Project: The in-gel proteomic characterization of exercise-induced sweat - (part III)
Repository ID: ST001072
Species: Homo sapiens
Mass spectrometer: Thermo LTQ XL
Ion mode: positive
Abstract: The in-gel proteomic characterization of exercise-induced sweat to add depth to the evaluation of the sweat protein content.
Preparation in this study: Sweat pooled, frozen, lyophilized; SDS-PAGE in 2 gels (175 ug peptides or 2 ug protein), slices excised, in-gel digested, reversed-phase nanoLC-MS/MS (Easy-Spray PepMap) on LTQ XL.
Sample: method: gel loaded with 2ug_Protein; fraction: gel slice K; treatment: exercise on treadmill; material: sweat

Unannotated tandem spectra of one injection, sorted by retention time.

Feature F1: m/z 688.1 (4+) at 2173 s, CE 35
1012.6  5
826.3  15
825.7  100
820.1  36
804.5  7
799.6  4
783.1  38
780.7  22
759.5  16
721.8  13
670.5  8
669.5  4
668.4  4
662.1  12
647.3  4
596.0  4
587.3  6
276.1  5

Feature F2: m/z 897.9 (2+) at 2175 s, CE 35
1348.6  13
1330.6  15
1105.5  6
1087.6  12
1018.5  15
1003.7  14
1000.5  41
982.5  6
880.3  30
872.5  8
869.5  10
798.5  7
777.5  100
774.4  7
759.6  5
690.6  33
633.5  12
447.4  22

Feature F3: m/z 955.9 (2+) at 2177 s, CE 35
1790.8  2
1779.9  7
1779.0  18
1360.6  2
1030.5  3
890.1  100
881.2  9
749.5  3

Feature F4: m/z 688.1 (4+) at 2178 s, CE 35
1013.8  4
1012.8  9
898.6  3
862.8  4
825.8  100
820.0  36
804.3  6
799.6  4
798.9  4
783.1  39
780.7  20
759.4  14
721.8  12
670.5  7
669.5  7
662.1  9
587.4  6
276.1  5

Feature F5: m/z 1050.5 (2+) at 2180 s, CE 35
1680.7  8
1398.0  6
1207.7  8
1193.6  100
1176.6  18
1175.7  23
1033.4  15
1032.6  21
1006.7  12
989.6  7
988.9  6
931.9  6
922.7  7
907.5  86
893.5  10
889.6  14
802.5  8
702.4  8

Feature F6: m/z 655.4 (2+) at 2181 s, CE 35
1163.7  47
1034.6  71
922.5  14
921.5  72
888.3  17
646.6  42
645.7  34
640.7  14
638.4  13
637.5  41
636.8  61
632.6  100
631.9  13
623.7  13
619.3  15
554.9  14
276.2  17
258.2  27

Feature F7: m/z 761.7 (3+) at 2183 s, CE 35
1074.7  16
1069.3  100
1060.8  31
1060.2  20
1052.3  10
1012.8  26
1004.4  19
962.7  11
961.6  45
956.3  13
750.3  73
744.5  15
741.3  11
719.6  11
662.1  14
653.2  25
605.5  20
596.4  11

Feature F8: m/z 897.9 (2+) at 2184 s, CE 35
1348.7  12
1330.6  17
1105.6  7
1087.6  11
1018.5  16
1003.7  12
1000.6  42
982.5  6
887.5  6
880.3  30
872.6  6
869.6  8
798.5  7
777.5  100
774.4  8
690.5  37
633.5  13
447.3  22

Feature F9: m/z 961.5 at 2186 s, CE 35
944.7  55
943.3  41
846.7  81
815.4  27
798.4  54
702.4  97
685.3  100
684.6  45
667.3  54
657.4  36
617.5  61
589.4  35
572.3  50
571.2  30
554.3  40
526.3  30
504.5  25
458.2  24

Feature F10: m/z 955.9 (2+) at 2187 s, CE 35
1790.8  2
1780.0  7
1779.0  15
1360.5  2
1030.4  3
938.6  2
937.8  2
890.2  100
881.3  10
749.6  3

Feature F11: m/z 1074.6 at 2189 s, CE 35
1057.7  46
1056.8  53
1056.1  70
1055.5  58
1052.2  87
1051.4  29
1043.4  41
1029.8  30
1028.9  31
1021.6  37
846.6  100
815.5  62
798.5  81
797.5  35
780.4  39
770.4  40
684.4  34
617.6  33

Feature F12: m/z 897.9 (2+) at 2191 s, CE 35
1348.6  10
1330.7  14
1144.6  5
1105.5  7
1087.5  11
1018.5  14
1003.6  11
1000.6  42
982.6  6
887.4  5
880.2  27
872.6  7
869.5  8
798.5  8
777.5  100
690.5  37
633.5  13
447.5  19
